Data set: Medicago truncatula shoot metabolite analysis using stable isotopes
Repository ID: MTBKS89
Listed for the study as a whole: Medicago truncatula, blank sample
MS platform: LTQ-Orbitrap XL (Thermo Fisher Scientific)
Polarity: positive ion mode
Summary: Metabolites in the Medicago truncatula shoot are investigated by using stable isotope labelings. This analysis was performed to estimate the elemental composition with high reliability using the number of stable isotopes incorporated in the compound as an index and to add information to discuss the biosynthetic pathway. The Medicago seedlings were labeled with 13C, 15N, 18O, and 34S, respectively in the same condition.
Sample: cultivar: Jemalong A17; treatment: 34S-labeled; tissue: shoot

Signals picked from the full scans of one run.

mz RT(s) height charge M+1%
633.364 1672 6.2e5 1 40
649.395 1672 5.7e5 1 41
323.128 1672 5.5e5 1 23
781.438 1672 4.0e5 1 44
485.327 1672 3.6e5 1 33
106.386 1672 2.5e5 - -
635.379 1672 2.5e5 1 39
108.278 1672 2.3e5 - -
439.321 1672 2.3e5 1 33
1357.732 1672 2.2e5 1 85
1041.422 1672 2.1e5 1 53
696.396 1672 2.1e5 1 35
1016.507 1672 1.8e5 1 35
1435.702 1672 1.7e5 2 141
421.311 1672 1.6e5 1 33
793.401 1672 1.5e5 1 44
643.348 1672 1.4e5 1 43
939.459 1672 1.2e5 1 44
106.497 1672 1.2e5 - -
108.389 1672 1.2e5 - -
279.108 1672 1.2e5 - -
665.390 1674 3.4e5 1 37
509.369 1674 2.9e5 1 28
677.282 1674 1.6e5 1 38
565.192 1676 2.9e5 - -
649.287 1676 1.8e5 1 33
582.219 1676 1.4e5 - -
538.182 1676 1.1e5 - -
749.375 1676 9.6e4 - -
542.281 1678 6.2e5 1 24
960.517 1678 5.2e5 1 45
811.448 1678 2.5e5 1 46
547.237 1678 2.0e5 1 27
491.222 1678 1.9e5 2 57
965.472 1678 1.8e5 1 66
797.433 1678 1.6e5 1 47
282.104 1678 1.4e5 - -
525.255 1678 1.3e5 - -
395.119 1678 1.1e5 - -
751.209 1678 9.8e4 - -
526.741 1680 2.4e5 2 51
995.483 1680 2.2e5 1 57
1089.512 1680 2.1e5 - -
108.167 1680 2.0e5 - -
1221.591 1680 1.6e5 1 69
517.156 1680 1.2e5 - -
590.245 1680 1.1e5 - -
1106.539 1683 2.1e5 1 45
535.145 1685 2.7e5 1 25
528.265 1685 2.5e5 - -
1073.517 1685 1.2e5 - -
395.264 1685 1.2e5 - -
533.221 1685 1.1e5 - -
512.209 1687 4.5e5 2 50
1007.446 1687 2.9e5 1 50
109.496 1687 1.3e5 - -
1089.548 1687 1.3e5 - -
959.522 1690 6.9e5 - -
471.223 1690 3.6e5 1 25
957.506 1690 3.0e5 1 44
1263.601 1690 2.2e5 1 60
488.249 1692 3.4e5 - -
708.344 1692 2.6e5 1 32
673.307 1692 1.0e5 - -
255.065 1695 6.5e5 1 15
988.512 1695 3.3e5 1 49
809.432 1695 2.3e5 1 52
505.220 1695 2.3e5 2 53
993.467 1695 1.6e5 1 48
566.281 1695 1.3e5 1 29
836.376 1695 1.1e5 - -
372.166 1699 1.4e5 - -
633.293 1699 1.2e5 1 35
355.139 1699 1.0e5 - -
747.359 1701 3.5e5 1 40
337.129 1701 2.3e5 - -
332.280 1701 1.8e5 - -
949.405 1701 1.3e5 - -
752.407 1701 1.2e5 1 37
590.245 1701 1.1e5 - -
944.450 1704 2.9e5 1 50
765.370 1704 2.4e5 - -
314.139 1704 1.8e5 - -
927.423 1704 1.1e5 - -
711.360 1704 9.6e4 1 39
327.159 1705 6.0e5 1 24
557.164 1705 3.3e5 1 30
1090.544 1705 1.2e5 1 61
1073.518 1705 1.2e5 1 45
287.068 1705 1.2e5 - -
580.261 1705 1.1e5 1 32
679.298 1707 2.2e5 1 40
677.283 1707 1.8e5 1 41
629.261 1709 3.7e5 1 32
683.270 1709 3.6e5 1 43
1085.483 1709 2.4e5 1 63
514.219 1709 1.7e5 1 26
353.145 1709 1.5e5 - -
444.176 1710 6.1e5 2 42
232.078 1710 6.0e5 2 19
